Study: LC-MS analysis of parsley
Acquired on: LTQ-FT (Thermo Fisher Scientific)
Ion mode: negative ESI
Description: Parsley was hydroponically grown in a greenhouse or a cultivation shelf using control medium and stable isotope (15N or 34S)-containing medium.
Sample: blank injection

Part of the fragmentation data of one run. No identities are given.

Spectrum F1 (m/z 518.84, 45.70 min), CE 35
MZ,Rel. Int.
500.99,1.00
473.15,0.56
501.78,0.46
472.38,0.44
491.36,0.35
510.37,0.31
519.03,0.20
459.26,0.19
369.97,0.18
234.79,0.18
498.90,0.17
462.30,0.12
410.36,0.11
456.24,0.09
380.69,0.09
482.99,0.08
450.76,0.08
434.60,0.05
444.43,0.04

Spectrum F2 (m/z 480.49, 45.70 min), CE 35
MZ,Rel. Int.
433.93,1.00
434.78,0.40
435.89,0.37
469.57,0.34
444.21,0.26
461.65,0.25
462.71,0.25
471.99,0.22
456.89,0.19
412.16,0.17
329.25,0.17
417.22,0.16
386.88,0.16
265.08,0.11
221.89,0.11
332.37,0.11
398.27,0.09
471.04,0.09
418.32,0.09
380.03,0.07
395.34,0.07
334.04,0.06
405.82,0.06
421.04,0.06
415.83,0.05
424.25,0.05
419.75,0.05
297.27,0.05

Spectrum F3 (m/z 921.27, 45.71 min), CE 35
MZ,Rel. Int.
492.22,1.00
889.27,0.27

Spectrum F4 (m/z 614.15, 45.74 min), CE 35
MZ,Rel. Int.
596.04,1.00
567.83,0.85
484.74,0.69
571.99,0.59
598.44,0.55
529.07,0.31
215.05,0.30
522.03,0.28
552.27,0.26
590.40,0.25
524.79,0.21
596.95,0.20
400.16,0.18
592.08,0.16
530.01,0.15
361.22,0.08

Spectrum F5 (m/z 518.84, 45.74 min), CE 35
MZ,Rel. Int.
483.23,1.00
472.91,0.73
500.44,0.45
444.89,0.39
503.67,0.31
457.01,0.28
428.04,0.15
508.38,0.11
458.96,0.09
367.24,0.08
474.16,0.07
423.36,0.07

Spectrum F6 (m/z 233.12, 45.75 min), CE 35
MZ,Rel. Int.
215.08,1.00
188.98,0.04
233.32,0.03
217.39,0.02
187.11,0.02
164.88,0.01
197.06,0.01

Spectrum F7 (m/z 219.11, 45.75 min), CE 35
MZ,Rel. Int.
201.10,1.00
201.94,0.06
202.97,0.03
175.00,0.03
173.07,0.03

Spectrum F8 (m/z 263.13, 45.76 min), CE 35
MZ,Rel. Int.
245.24,1.00
219.08,0.41
244.54,0.11
201.23,0.11
185.22,0.11
216.89,0.09
227.28,0.06
151.00,0.05
194.85,0.05
248.03,0.02
191.06,0.02
221.14,0.01
149.09,0.01
169.24,0.01

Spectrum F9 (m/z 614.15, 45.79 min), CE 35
MZ,Rel. Int.
568.01,1.00
600.92,0.90
578.65,0.76
381.46,0.53
583.38,0.47
586.14,0.35
597.93,0.33
556.46,0.30
439.03,0.22
542.41,0.19
595.84,0.17
596.84,0.11
311.41,0.11
545.97,0.09
529.72,0.05

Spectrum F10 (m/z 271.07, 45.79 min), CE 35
MZ,Rel. Int.
225.12,1.00
253.05,0.21
255.28,0.04
227.26,0.03
205.08,0.02
208.92,0.02
229.03,0.02
168.84,0.01
235.23,0.01
186.94,0.01
237.07,0.01

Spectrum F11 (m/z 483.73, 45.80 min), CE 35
MZ,Rel. Int.
437.99,1.00
436.28,0.47
448.54,0.37
455.08,0.36
439.54,0.35
399.98,0.29
436.97,0.26
415.00,0.26
364.10,0.19
422.25,0.18
409.08,0.16
453.72,0.15
305.40,0.15
193.08,0.15
427.16,0.15
394.99,0.14
447.88,0.13
395.78,0.11
483.75,0.11
464.82,0.07
235.20,0.07
377.27,0.07

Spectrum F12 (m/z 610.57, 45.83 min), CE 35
MZ,Rel. Int.
586.40,1.00
566.77,0.41
601.85,0.37
545.79,0.34
564.11,0.33
601.11,0.32
593.11,0.24
461.18,0.19
565.02,0.18
302.06,0.16
444.19,0.15
553.82,0.14
437.22,0.12
588.20,0.11
526.28,0.10
548.26,0.07
595.10,0.06
578.40,0.05
582.61,0.04
